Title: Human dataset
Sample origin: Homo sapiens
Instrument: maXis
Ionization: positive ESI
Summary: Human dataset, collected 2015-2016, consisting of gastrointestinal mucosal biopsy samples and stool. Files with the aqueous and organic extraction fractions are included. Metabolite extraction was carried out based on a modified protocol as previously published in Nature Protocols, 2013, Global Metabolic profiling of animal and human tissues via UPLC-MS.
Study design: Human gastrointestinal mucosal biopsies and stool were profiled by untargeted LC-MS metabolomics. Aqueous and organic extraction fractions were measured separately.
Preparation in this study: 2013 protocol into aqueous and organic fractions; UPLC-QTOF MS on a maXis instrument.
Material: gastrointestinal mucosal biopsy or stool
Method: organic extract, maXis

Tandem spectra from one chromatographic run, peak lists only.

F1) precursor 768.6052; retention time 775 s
main peaks (25-100%): m/z 184.087, 627.574, 628.578
other peaks (0-25%): m/z 341.327, 342.331, 185.088, 109.110, 330.300, 629.586, 203.191, 269.255, 361.298, 395.332, 267.282, 339.308, 388.318, 267.305, 107.093, 628.446, 630.594, 125.008, 628.690, 625.575

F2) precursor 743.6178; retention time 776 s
main peaks (25-100%): m/z 184.086
other peaks (0-25%): m/z 605.589, 601.559, 603.571, 604.572, 606.595, 602.564, 339.313, 263.251, 185.093, 125.009, 265.274, 135.127, 266.272, 362.302, 245.243, 125.145, 306.298

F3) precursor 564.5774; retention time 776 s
main peaks (25-100%): m/z 262.274, 264.290
other peaks (0-25%): m/z 263.277, 280.286, 265.292, 250.272, 282.301, 252.287, 546.564, 283.305, 281.289, 251.277

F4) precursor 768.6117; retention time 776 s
main peaks (25-100%): m/z 184.089, 627.582, 628.583, 341.330
other peaks (0-25%): m/z 629.589, 203.198, 342.335, 187.163, 330.306, 119.097, 117.084, 310.329, 133.115, 269.251, 331.300, 339.316, 482.356

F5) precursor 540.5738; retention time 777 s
main peaks (25-100%): m/z 264.290, 522.565, 284.318, 266.305, 256.285, 265.293
other peaks (0-25%): m/z 282.301, 523.569, 252.289, 285.320, 504.550, 253.289, 257.287, 267.310, 524.574, 283.308, 520.548, 302.331, 254.303, 95.094, 300.303

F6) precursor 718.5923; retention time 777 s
main peaks (25-100%): m/z 577.560, 578.565, 184.089, 579.569, 575.541
other peaks (0-25%): m/z 339.316, 239.250, 109.109, 123.129, 135.129, 576.539, 111.088, 239.304, 308.321, 149.104, 308.355, 99.091, 111.124, 185.096, 239.273, 580.563, 107.092, 155.159, 314.302, 265.276, 151.113, 95.092, 578.642

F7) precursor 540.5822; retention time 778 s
main peaks (25-100%): m/z 522.570, 284.321, 256.287, 266.308, 264.292, 523.573
other peaks (0-25%): m/z 285.323, 302.333, 257.290, 265.296, 504.556, 267.311, 282.306, 254.306, 252.294, 524.577, 109.112, 540.581, 95.095, 303.335

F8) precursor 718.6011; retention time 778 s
main peaks (25-100%): m/z 577.569, 578.573
other peaks (0-25%): m/z 184.091, 579.570, 239.262, 339.319, 265.276, 575.555, 151.166, 221.243, 313.300, 123.000, 181.143, 111.133, 406.243, 149.143, 576.553, 107.096, 135.130, 181.175, 340.339, 466.223, 98.117, 337.310, 121.113, 266.282, 577.664, 282.311

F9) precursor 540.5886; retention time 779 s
main peaks (25-100%): m/z 522.576, 284.324, 266.311, 256.290, 523.578
other peaks (0-25%): m/z 285.327, 302.336, 267.315, 257.293, 504.562, 254.309, 264.295, 524.582, 109.113, 323.270

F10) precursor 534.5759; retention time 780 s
main peaks (25-100%): m/z 264.292, 278.311, 266.310
other peaks (0-25%): m/z 280.291, 296.322, 522.611, 297.326, 256.285, 520.554, 256.312, 279.317, 284.328, 282.307, 213.245, 95.099, 252.294, 522.569, 193.949, 139.159, 95.114, 254.307, 262.280, 263.263, 298.335, 261.933, 167.088, 250.274, 299.222

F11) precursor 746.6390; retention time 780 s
main peaks (25-100%): m/z 184.091, 605.606, 603.595, 606.610
other peaks (0-25%): m/z 265.278, 185.094, 247.268, 361.308, 744.650, 604.596, 703.572, 135.133, 339.332, 95.099, 119.101, 388.354, 129.068, 439.340, 177.186, 247.227, 94.934, 185.156, 133.117, 586.585, 163.124, 250.281, 390.323, 602.410

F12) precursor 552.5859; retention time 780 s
main peaks (25-100%): m/z 278.312, 279.315
other peaks (0-25%): m/z 296.324, 266.311, 264.294, 297.327, 534.575, 282.307

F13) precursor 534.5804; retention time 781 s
main peaks (25-100%): m/z 278.313, 264.299
other peaks (0-25%): m/z 296.327, 266.311, 279.317, 282.308, 252.293, 284.324, 247.267, 96.091, 109.115, 110.111, 522.583, 142.138, 239.262, 256.298, 165.181, 105.013, 125.116, 107.099, 298.325, 531.438, 267.318, 268.230, 276.808, 279.254, 250.273, 263.265

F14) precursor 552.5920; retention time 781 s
main peaks (25-100%): m/z 278.314, 264.298
other peaks (0-25%): m/z 279.317, 296.327, 266.313, 534.579, 297.329, 282.311, 265.300, 280.321, 516.564

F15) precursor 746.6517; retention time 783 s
main peaks (25-100%): m/z 184.095, 603.602, 604.605, 605.619
other peaks (0-25%): m/z 606.621, 602.578, 279.299, 263.267, 387.344, 109.113, 607.638, 341.340, 165.154, 267.298, 135.135, 744.911, 185.098, 135.916, 146.983, 149.155, 153.180, 405.352, 179.208, 121.118, 203.201, 99.128, 443.314, 168.788

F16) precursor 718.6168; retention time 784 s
main peaks (25-100%): m/z 577.583, 578.586, 265.283
other peaks (0-25%): m/z 184.097, 137.148, 109.113, 339.330, 579.591, 311.314, 239.266, 135.150, 107.102, 149.147, 308.330, 159.052, 578.655, 99.094, 123.133, 127.162, 167.801, 419.302, 263.271, 164.027, 151.165, 407.171, 566.747, 575.575, 121.116

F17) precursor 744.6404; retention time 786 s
main peaks (25-100%): m/z 184.096, 603.601, 604.611, 606.618, 601.589
other peaks (0-25%): m/z 263.277, 605.610, 248.277, 265.285, 480.366, 340.327, 602.591, 125.015, 149.156, 185.093, 164.027, 109.111, 166.083, 337.305, 121.114, 167.163, 99.043, 306.318, 602.518, 127.163, 137.833, 138.145, 165.182

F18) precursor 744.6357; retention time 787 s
main peaks (25-100%): m/z 184.095, 603.600, 604.606
other peaks (0-25%): m/z 605.612, 606.618, 602.599, 175.167, 109.115, 601.590, 308.320, 339.327, 742.648, 465.415, 319.660, 263.267, 191.199, 163.165, 248.277, 321.311, 601.864, 123.132, 155.029, 605.733, 444.341, 337.320, 78.873, 664.107, 97.114

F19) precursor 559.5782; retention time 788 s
main peaks (25-100%): m/z 559.579
other peaks (0-25%): m/z 282.321, 262.284, 98.105, 433.285, 313.192, 557.214, 347.938, 549.359, 173.153, 310.342, 557.516, 193.197, 275.011, 157.008, 514.681, 306.241, 556.534, 389.235, 470.451, 557.327

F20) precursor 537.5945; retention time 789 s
main peaks (25-100%): m/z 282.312, 299.340, 283.315
other peaks (0-25%): m/z 281.328, 264.298, 537.593, 300.347

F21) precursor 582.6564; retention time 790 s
main peaks (25-100%): m/z 282.311, 299.341, 281.326
other peaks (0-25%): m/z 300.345, 283.315, 537.596, 538.601, 301.338, 254.271, 310.344, 579.407

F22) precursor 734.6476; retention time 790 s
main peaks (25-100%): m/z 184.096
other peaks (0-25%): m/z 734.645, 185.097, 255.148, 50.969, 98.995, 311.323, 293.321, 590.617, 107.098, 125.016, 230.049, 265.290, 361.314, 339.329, 732.678, 168.192, 247.268, 591.646, 195.141, 608.661, 417.021

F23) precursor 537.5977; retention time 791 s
main peaks (25-100%): m/z 282.314
other peaks (0-25%): m/z 283.317, 299.342, 281.329, 264.302, 300.346, 537.596

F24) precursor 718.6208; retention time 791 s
main peaks (25-100%): m/z 577.586, 578.587, 313.305
other peaks (0-25%): m/z 95.097, 109.114, 117.123, 163.173, 339.328, 577.645, 473.263, 107.100, 580.576, 135.130, 184.101, 475.350, 308.329, 577.371, 133.120, 576.554, 579.592, 239.271, 151.163, 568.089, 575.567, 237.249, 247.276, 265.287, 283.321

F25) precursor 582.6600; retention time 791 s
main peaks (25-100%): m/z 282.313, 299.341
other peaks (0-25%): m/z 283.315, 281.329, 537.595, 300.344, 284.324, 254.280, 579.408, 580.437, 538.597, 284.353, 133.118, 89.956, 314.341, 432.981, 83.071, 184.041, 270.027, 536.194, 235.006, 210.913, 51.935, 301.349, 310.347, 559.551, 535.444

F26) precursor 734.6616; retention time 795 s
main peaks (25-100%): m/z 184.098
other peaks (0-25%): m/z 185.097, 734.665, 125.020, 228.166, 361.374, 731.571, 267.292, 732.585, 590.595, 733.097, 214.059, 337.224, 697.809, 339.342, 150.154, 575.337, 378.320, 599.581, 184.132, 732.095, 687.383, 491.380

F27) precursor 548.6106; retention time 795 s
main peaks (25-100%): m/z 264.303, 282.316, 252.298
other peaks (0-25%): m/z 265.307, 121.885, 530.602, 545.404, 70.103, 177.189, 123.016, 253.309, 191.199, 494.067, 195.153, 256.259, 193.192, 250.279, 546.477, 236.267, 417.430, 271.194, 283.315, 236.141, 527.746, 180.029, 284.327, 255.263, 263.181

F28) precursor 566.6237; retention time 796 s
main peaks (25-100%): m/z 264.304
other peaks (0-25%): m/z 265.306, 282.316, 252.303, 236.268, 283.319, 548.612

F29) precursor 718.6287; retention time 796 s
main peaks (25-100%): m/z 577.593, 578.596
other peaks (0-25%): m/z 151.170, 282.315, 313.313, 239.272, 339.342, 135.136, 308.336, 337.317, 166.193, 184.101, 265.285, 429.415, 155.202, 417.235, 550.365, 163.170, 277.986, 568.594, 575.569, 340.347, 580.578, 573.325, 579.593, 165.185, 581.181, 581.800

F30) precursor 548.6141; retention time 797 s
main peaks (25-100%): m/z 264.304, 282.319
other peaks (0-25%): m/z 236.270, 265.307, 252.301, 548.609, 283.328, 199.123, 223.175, 237.272, 293.263, 532.601, 133.099, 247.268, 111.130, 253.305, 121.115

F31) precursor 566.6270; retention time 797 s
main peaks (25-100%): m/z 264.305, 265.308
other peaks (0-25%): m/z 282.318, 252.304, 236.270, 254.281, 548.611, 283.321, 237.274, 253.306

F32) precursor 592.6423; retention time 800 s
main peaks (25-100%): m/z 262.289, 263.294
other peaks (0-25%): m/z 280.302, 250.288, 236.269, 264.302, 251.290, 135.137, 575.636, 281.304, 574.639, 246.750, 414.255, 544.620, 195.099, 230.097, 170.177, 123.140, 255.284, 219.237, 343.780, 105.085

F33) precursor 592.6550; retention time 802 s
main peaks (25-100%): m/z 262.294
other peaks (0-25%): m/z 264.308, 236.272, 263.295, 250.289, 280.307, 237.277, 282.321, 224.270, 574.640, 109.082, 557.629, 262.211, 360.382, 107.106, 233.208, 265.317, 121.123, 281.314, 312.371, 551.468, 234.256, 252.264, 176.886, 531.490, 149.158, 575.633, 211.241

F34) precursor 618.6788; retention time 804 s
main peaks (25-100%): m/z 264.309, 236.275, 262.296, 540.091, 252.315, 224.274, 237.283, 394.031
other peaks (0-25%): m/z 254.289, 478.062, 600.676, 456.058, 313.325, 416.026, 396.110, 458.074, 282.327, 354.014, 311.996, 183.004, 109.126, 264.277, 73.071, 270.050, 291.995, 558.105, 225.275, 265.318

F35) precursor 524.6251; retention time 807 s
main peaks (25-100%): m/z 256.307, 506.612, 257.313, 507.614
other peaks (0-25%): m/z 111.129, 421.255, 97.120, 483.314, 522.384, 524.624, 250.294, 256.267, 267.978, 268.841, 508.457, 93.084, 406.298, 137.156, 192.213, 507.265, 136.828, 481.516, 479.511, 522.684, 507.516, 521.603, 523.107, 479.925

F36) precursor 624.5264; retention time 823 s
main peaks (25-100%): m/z 622.170
other peaks (0-25%): m/z 394.058, 540.129, 269.046, 168.070, 558.156, 538.130, 477.157, 230.007, 268.980, 559.156, 622.004, 541.135, 270.070, 621.904, 247.989, 227.026, 309.018, 147.155, 188.092, 478.112, 301.236, 332.023, 360.106, 459.092, 312.020, 412.078, 77.067

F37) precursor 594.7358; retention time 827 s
main peaks (25-100%): m/z 236.298
other peaks (0-25%): m/z 283.351, 254.315, 237.302, 121.136, 172.083, 154.848, 250.312, 263.141, 267.084, 558.697, 97.129, 183.221, 348.185, 578.728, 591.476, 546.702, 576.726, 135.151, 238.303, 315.352, 577.705, 391.203, 541.322, 236.208, 265.228, 577.753, 265.714

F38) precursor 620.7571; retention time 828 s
main peaks (25-100%): m/z 262.321, 558.167, 540.142, 416.087, 95.113, 477.143, 541.138, 339.115, 290.357
other peaks (0-25%): m/z 506.480, 109.117, 254.042, 412.078, 559.177, 254.311, 280.335, 290.014, 353.042, 476.053, 490.145, 210.970, 263.329, 617.616, 414.092, 168.043, 330.047, 373.051, 374.120

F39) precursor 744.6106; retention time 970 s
main peaks (25-100%): m/z 603.582, 604.589
other peaks (0-25%): m/z 605.588, 341.330, 267.293, 109.112, 161.154, 306.302, 124.132, 421.309, 112.130, 265.280, 164.166, 601.568, 140.113, 184.087, 111.097, 337.337, 93.082, 555.380, 605.859, 263.265, 179.167, 604.658, 151.157, 153.137, 334.946, 337.303

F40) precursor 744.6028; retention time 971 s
main peaks (25-100%): m/z 603.577, 604.582
other peaks (0-25%): m/z 605.587, 109.109, 263.255, 604.667, 306.295, 267.290, 337.298, 149.142, 184.083, 265.267, 151.171, 247.260, 339.264, 188.179, 95.093, 342.366, 600.551, 166.180, 307.304, 267.336, 181.169, 465.356, 161.148, 147.134, 179.189, 603.723

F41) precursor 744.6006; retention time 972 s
main peaks (25-100%): m/z 603.573, 604.577
other peaks (0-25%): m/z 605.581, 184.086, 306.299, 263.255, 337.297, 267.285, 109.109, 123.127, 308.314

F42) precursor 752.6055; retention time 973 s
main peaks (25-100%): m/z 361.297, 389.332, 362.300
other peaks (0-25%): m/z 392.320, 390.333, 147.128, 364.286, 121.111, 611.577, 131.096, 203.193, 612.575, 133.110, 294.336, 184.091, 307.319, 279.286, 173.144, 573.528, 119.095, 269.247, 551.535, 129.076, 146.993, 135.126, 363.310, 149.143, 157.114

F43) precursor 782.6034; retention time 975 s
main peaks (25-100%): m/z 184.084, 146.990, 782.603, 599.528, 723.527
other peaks (0-25%): m/z 577.544, 600.530, 724.530, 578.548

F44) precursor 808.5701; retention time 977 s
main peaks (25-100%): m/z 184.072, 146.981, 808.570, 625.506, 749.496, 603.525
other peaks (0-25%): m/z 626.510, 750.501, 604.528, 751.503, 627.515, 467.246

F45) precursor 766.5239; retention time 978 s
main peaks (25-100%): m/z 184.072, 164.007, 185.075
other peaks (0-25%): m/z 625.507, 120.966, 186.077, 603.523, 766.523, 627.523, 723.480, 626.509, 604.527, 341.299, 146.981, 724.483, 628.528, 763.581, 439.213, 762.577

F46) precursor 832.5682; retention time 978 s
main peaks (25-100%): m/z 184.072, 832.564, 649.505, 146.981, 773.496, 650.507, 774.495
other peaks (0-25%): m/z 341.301, 627.524, 651.510, 628.526, 775.497, 207.997, 808.572, 747.481, 181.028, 147.984, 603.515, 776.510, 469.263, 105.068, 133.104, 147.116, 185.076, 782.557, 652.591, 653.534, 269.223

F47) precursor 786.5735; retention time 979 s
main peaks (25-100%): m/z 184.070
other peaks (0-25%): m/z 185.071, 786.572, 124.997, 146.977

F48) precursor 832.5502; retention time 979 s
main peaks (25-100%): m/z 184.067, 649.490, 146.977, 832.547, 773.479, 650.492
other peaks (0-25%): m/z 774.481, 627.510, 341.291, 651.499, 775.486, 489.217, 628.514, 207.989, 185.073, 552.224, 652.567, 203.169, 504.327, 651.555, 184.097, 649.585, 629.521, 723.473, 808.558, 777.493, 777.548, 119.082

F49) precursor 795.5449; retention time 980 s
main peaks (25-100%): m/z 184.068, 146.977
other peaks (0-25%): m/z 625.493, 185.070, 749.479, 782.536, 599.476, 603.511, 626.496, 577.493, 723.467, 783.539, 604.510, 786.569, 734.490

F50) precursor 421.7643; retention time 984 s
main peaks (25-100%): m/z 335.168, 163.017, 125.001, 184.075, 185.013, 170.996, 181.027, 333.154, 189.005, 334.168, 174.990
other peaks (0-25%): m/z 166.064, 157.018, 191.006, 179.010, 240.098, 199.025, 353.179, 154.999, 153.025, 258.003, 187.007, 197.011, 255.068, 337.175, 200.998, 225.042, 331.134

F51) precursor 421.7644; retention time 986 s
main peaks (25-100%): m/z 335.167, 163.017, 184.074, 333.150, 125.001, 336.170, 355.194, 353.178, 181.028
other peaks (0-25%): m/z 170.996, 337.179, 174.991, 334.166, 166.064, 189.008, 167.037, 185.011, 155.002, 167.012, 351.160, 239.060, 184.987, 153.020, 199.027, 165.022, 237.991, 199.001, 331.138
